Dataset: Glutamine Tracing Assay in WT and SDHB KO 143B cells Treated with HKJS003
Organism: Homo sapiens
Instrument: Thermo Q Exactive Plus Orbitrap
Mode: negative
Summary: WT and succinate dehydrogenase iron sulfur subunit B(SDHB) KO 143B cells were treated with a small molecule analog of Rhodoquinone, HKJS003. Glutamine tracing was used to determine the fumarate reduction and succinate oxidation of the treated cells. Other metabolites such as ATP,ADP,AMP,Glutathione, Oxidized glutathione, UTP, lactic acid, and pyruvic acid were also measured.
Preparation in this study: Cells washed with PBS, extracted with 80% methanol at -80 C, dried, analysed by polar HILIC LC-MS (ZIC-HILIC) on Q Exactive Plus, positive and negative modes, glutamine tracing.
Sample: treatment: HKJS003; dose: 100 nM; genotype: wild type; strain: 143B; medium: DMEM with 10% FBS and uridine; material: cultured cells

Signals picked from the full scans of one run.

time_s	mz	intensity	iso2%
462	280.104	6.5e5	-
462	290.089	5.8e5	-
463	361.008	5.7e5	5
464	215.032	6.8e7	35
464	128.034	4.3e6	-
464	308.099	1.7e6	2
464	122.035	1.2e6	-
464	275.054	1.2e6	34
464	91.029	8.7e5	-
467	89.023	8.7e6	-
467	132.056	2.5e6	-
467	136.051	8.5e5	-
468	115.039	7.8e5	-
470	157.123	2.4e6	-
470	109.040	2.2e6	-
470	91.029	1.0e6	-
470	176.009	7.9e5	-
470	120.055	6.7e5	-
472	74.023	2.0e6	-
472	259.091	1.8e6	1
472	242.052	1.0e6	-
473	306.100	1.1e6	-
474	118.050	3.6e7	2
474	132.056	1.7e6	-
474	299.118	1.2e6	-
475	106.040	8.6e6	-
475	107.035	3.6e6	-
475	195.050	2.5e6	-
475	375.154	6.6e5	-
477	298.115	1.0e7	-
478	88.039	3.9e6	-
478	113.023	1.2e6	-
479	89.036	1.0e6	-
479	91.029	7.2e5	-
479	136.051	5.9e5	-
480	367.105	9.2e6	3
480	366.109	2.4e6	-
481	130.050	1.0e6	-
481	310.126	6.9e5	-
482	154.061	8.3e6	-
482	113.023	1.4e6	-
482	130.061	1.4e6	-
482	71.013	8.4e5	-
483	387.165	1.2e6	2
483	428.109	5.8e5	-
484	171.006	1.7e7	1
484	302.101	3.7e6	2
484	197.022	3.4e6	-
484	179.055	1.6e6	-
484	292.073	1.1e6	35
484	78.958	1.0e6	-
484	328.117	6.2e5	-
484	318.096	9.4e6	2
484	256.096	4.1e6	-
484	242.080	3.8e6	-
485	89.036	2.0e6	-
485	226.048	9.8e5	-
485	101.023	9.4e5	-
485	91.029	8.0e5	-
487	161.045	7.5e5	-
487	136.050	6.1e5	-
488	332.136	5.8e6	-
489	409.176	2.9e6	3
489	381.111	1.6e6	-
489	231.098	7.2e5	-
490	346.056	6.3e5	13
491	132.056	3.8e6	-
491	83.024	3.1e6	-
491	130.086	3.1e6	-
491	157.122	3.0e6	-
491	128.034	2.9e6	-
491	134.035	1.6e6	-
491	82.029	1.5e6	-
491	163.062	1.4e6	-
491	120.056	1.3e6	-
491	314.126	1.2e6	-
491	107.043	1.0e6	-
491	189.077	7.9e5	-
491	93.008	7.5e5	-
491	95.024	7.5e5	-
491	99.019	6.4e5	-
491	81.044	6.3e5	-
491	144.056	6.0e5	-
491	137.035	5.4e5	-
491	146.071	5.3e5	-
491	146.035	5.3e5	-
491	75.007	5.3e5	-
492	145.051	3.8e6	-
492	109.040	3.8e6	-
492	131.035	2.4e6	-
492	148.051	1.7e6	-
492	122.035	1.7e6	-
492	157.051	1.6e6	-
492	121.051	1.5e6	-
492	92.024	1.5e6	-
492	118.040	1.3e6	-
492	130.040	1.3e6	-
492	171.067	1.3e6	-
492	159.067	1.2e6	-
492	186.078	1.0e6	-
492	152.077	9.9e5	-
492	105.045	9.3e5	-
492	439.141	9.1e5	3
492	147.067	8.9e5	-
492	107.024	8.4e5	-
492	90.008	8.3e5	-
492	108.019	8.3e5	-
492	110.035	7.3e5	-
492	82.040	7.0e5	-
492	168.042	6.9e5	-
492	123.055	6.9e5	-
492	149.046	6.8e5	-
492	271.004	6.4e5	-
492	162.066	6.0e5	-
492	172.062	5.9e5	-
492	202.073	5.9e5	-
492	198.078	5.5e5	-
492	160.051	5.4e5	-
492	177.077	5.4e5	-
492	383.100	5.4e5	3
494	107.078	1.5e6	-
494	218.067	1.1e6	-
494	187.062	5.9e5	-
495	79.956	2.1e6	-
495	223.083	1.4e6	-
495	121.040	8.6e5	-
495	127.050	8.4e5	-
495	224.081	7.0e5	-
495	125.006	7.0e5	-
496	152.072	3.2e8	1
496	124.006	1.0e8	5
496	134.061	2.1e7	-
496	151.069	1.3e7	-
496	145.061	1.1e7	-
496	151.075	3.5e6	-
496	132.045	1.3e6	-
496	174.054	1.3e6	-
496	327.135	1.2e6	-
496	249.022	1.1e6	-
496	116.050	9.1e5	-
496	150.065	8.8e5	-
496	133.058	8.3e5	-
496	299.070	6.8e5	-
498	305.153	1.0e6	-
498	133.045	8.9e5	-
498	815.184	5.2e5	-
498	662.103	4.4e6	6
498	540.055	4.2e6	-
499	134.048	1.9e7	-
499	89.023	4.4e6	-
499	152.079	2.0e6	-
499	124.012	5.7e5	-
501	541.057	8.2e5	-
502	193.066	5.5e5	-
502	131.045	5.4e5	-
502	231.062	2.7e6	28
504	191.066	1.7e6	-
504	148.079	8.8e5	-
504	144.066	7.8e5	-
505	193.073	3.1e7	6
505	188.056	2.3e7	4
505	194.070	1.8e7	6
505	189.053	5.6e6	10
505	192.069	1.5e6	-
505	192.063	8.4e5	-
505	170.045	5.9e5	-
506	133.051	2.2e6	-
506	175.062	1.1e6	-
506	76.969	7.1e5	-
506	90.009	5.8e5	-
508	436.112	5.5e5	-
511	104.034	1.4e6	-
511	263.080	6.5e5	-
511	261.073	1.3e6	-
512	118.050	6.8e5	-
513	151.056	7.5e5	-
513	150.058	6.7e5	-
516	307.074	7.5e6	-
516	150.058	3.1e6	-
516	107.065	3.1e6	-
516	310.084	7.7e5	-
517	311.094	4.4e7	-
517	312.091	2.5e7	4
517	277.106	6.2e5	-
518	306.077	3.3e7	4
518	313.088	2.6e6	3
518	310.091	1.8e6	-
518	309.087	1.8e6	-
518	132.048	5.3e5	-
518	272.089	5.4e5	-
519	148.052	2.5e6	-
519	91.029	8.9e5	-
519	108.019	6.4e5	-
519	93.008	6.0e5	-
519	124.051	6.0e5	-
519	90.008	5.9e5	-
519	162.066	5.5e5	-
519	99.019	5.3e5	-
521	104.034	5.2e6	-
521	151.056	3.9e6	-
521	89.023	3.0e6	-
521	132.041	7.9e5	-
522	74.023	4.8e6	-
522	96.968	1.6e6	-
523	151.062	1.7e8	1
523	152.059	1.1e8	1
523	146.045	3.7e7	8
523	147.042	2.2e7	7
523	133.051	2.1e7	2
523	106.068	1.6e7	-
523	107.065	1.0e7	-
523	149.055	9.3e6	-
523	150.058	7.6e6	-
523	214.048	7.5e6	2
523	128.034	6.6e6	3
523	150.052	5.7e6	-
523	178.047	3.5e6	-
523	179.057	3.4e6	-
523	129.031	3.0e6	10
523	83.024	1.9e6	-
523	103.052	1.9e6	12
523	180.054	1.8e6	-
523	130.050	1.7e6	-
523	105.065	1.4e6	-
523	131.044	1.2e6	-
523	181.057	9.4e5	-
523	105.031	6.5e5	-
525	174.040	2.8e7	24
525	175.037	7.3e6	-
525	177.050	6.3e6	-
525	178.053	5.9e6	-
525	102.055	3.4e6	13
525	177.044	3.4e6	-
525	179.051	3.0e6	-
525	157.122	2.8e6	-
525	180.060	1.7e6	-
525	114.019	8.3e5	-
526	129.032	2.2e6	-
526	132.048	7.2e5	-
528	152.071	3.7e6	-
528	133.026	1.5e6	-
528	136.036	1.0e6	-
529	334.129	9.7e5	-
530	96.968	1.4e7	-
530	78.958	7.5e6	-
532	182.058	1.1e7	4
532	244.059	7.5e6	2
532	168.042	5.3e6	-
532	122.984	1.5e6	-
532	152.011	1.1e6	-
532	95.961	1.0e6	-
532	160.061	9.9e5	-
532	80.964	5.5e5	-
532	280.036	9.6e5	1
533	107.035	5.6e6	-
533	228.064	4.8e6	-
533	145.051	2.9e6	-
533	109.040	2.7e6	-
533	131.035	1.8e6	-
533	122.035	1.3e6	-
533	91.029	1.1e6	-
533	118.040	1.1e6	-
533	121.051	1.0e6	-
533	157.051	9.9e5	-
533	136.050	9.7e5	-
533	171.067	9.6e5	-
533	120.056	9.3e5	-
533	130.040	9.3e5	-
533	163.062	9.1e5	-
533	159.067	8.3e5	-
533	147.067	5.9e5	-
533	110.035	5.7e5	-
533	92.046	5.5e5	-
535	132.029	9.7e6	3
535	135.039	6.0e6	-
535	133.026	5.4e6	10
535	136.043	4.7e6	-
535	136.036	3.8e6	-
535	137.040	3.3e6	-
535	152.046	1.0e6	-
535	91.049	9.2e5	-
535	89.036	7.9e5	-
536	157.122	2.7e6	-
538	136.050	5.3e5	-
539	152.046	1.3e7	-
539	147.029	7.7e6	-
539	171.006	2.5e6	-
540	112.039	9.5e5	-
542	426.023	8.7e5	-
545	150.039	8.9e5	-
546	147.029	1.2e7	3
546	134.035	4.4e6	-
546	129.018	2.7e6	3
546	168.990	2.0e6	-
546	151.042	8.1e5	-
546	105.037	6.2e5	-
548	121.032	4.9e6	-
548	210.028	3.6e6	-
548	117.018	1.9e6	18
549	606.076	3.4e7	14
549	609.079	6.6e6	7
549	157.122	2.7e6	-
549	302.534	1.9e6	-
549	112.050	9.7e5	-
554	338.989	3.4e6	3
555	168.990	3.9e6	-
555	268.916	2.4e6	-
556	105.037	6.4e6	-
556	91.029	6.6e5	-
556	202.072	5.7e5	-
559	145.013	3.2e6	9
559	148.023	8.0e5	-
559	104.033	6.2e5	-
559	149.027	6.1e5	-
559	80.964	5.8e5	-
561	150.030	1.5e7	-
561	101.023	1.9e6	13
564	275.125	2.8e6	2
564	280.142	1.4e6	1
566	136.051	6.1e5	-
568	116.927	3.1e6	-
568	136.023	2.3e6	-
568	194.905	2.0e6	-
568	91.029	7.3e5	-
569	157.123	2.9e6	-
569	135.020	5.8e5	-
569	229.012	1.9e6	-
571	137.027	5.9e6	-
571	115.003	1.7e6	-
571	328.938	5.3e5	-
572	118.013	1.3e6	-
575	119.016	2.1e6	-
576	107.035	4.0e6	-
576	333.060	2.2e6	-
576	292.924	1.5e6	-
576	512.823	6.5e5	-
577	259.023	3.2e6	2
578	414.846	1.1e6	2
578	357.000	6.9e5	-
579	133.013	3.7e7	10
579	136.023	2.5e7	-
579	137.027	2.1e7	1
579	78.958	1.9e7	-
579	194.946	9.8e6	-
579	176.935	7.0e6	-
579	115.003	3.9e6	-
579	118.013	2.6e6	-
580	221.060	3.7e6	-
581	157.123	3.1e6	-
582	96.968	4.2e7	-
584	168.990	1.1e7	1
584	128.034	1.6e6	-
584	338.989	1.6e6	2
584	266.968	1.1e6	-
585	334.880	7.8e5	-
585	216.928	5.6e5	-
585	314.906	5.6e5	-
585	268.916	1.3e6	-
586	179.055	8.1e6	1
586	134.048	2.4e6	-
586	481.167	5.5e5	-
588	96.968	2.6e7	-
588	196.894	8.2e6	-
588	107.035	7.2e6	-
588	132.056	3.5e6	-
588	178.884	1.8e6	-
588	254.913	9.5e5	-
588	80.964	6.1e5	-
589	106.040	1.5e7	2
589	145.051	2.9e6	5
589	131.035	2.1e6	17
589	122.035	1.6e6	-
589	91.029	1.5e6	-
589	130.040	1.4e6	-
589	157.051	1.4e6	-
589	118.040	1.3e6	-
589	120.056	1.3e6	-
589	171.067	1.3e6	-
589	121.051	1.2e6	-
589	163.062	1.2e6	-
589	136.051	1.2e6	-
589	159.067	1.1e6	-
589	197.894	9.5e5	-
589	90.009	9.0e5	-
589	186.078	9.0e5	-
589	175.062	8.8e5	-
589	289.033	8.5e5	-
589	147.067	7.8e5	-
589	162.066	6.9e5	-
589	93.008	6.7e5	-
589	108.019	6.7e5	-
589	189.078	6.4e5	-
589	161.045	5.9e5	-
589	187.062	5.8e5	-
589	149.046	5.8e5	-
589	198.078	5.8e5	-
589	172.062	5.6e5	-
592	78.958	8.8e6	-
595	96.968	1.5e7	-
595	505.989	5.6e6	10
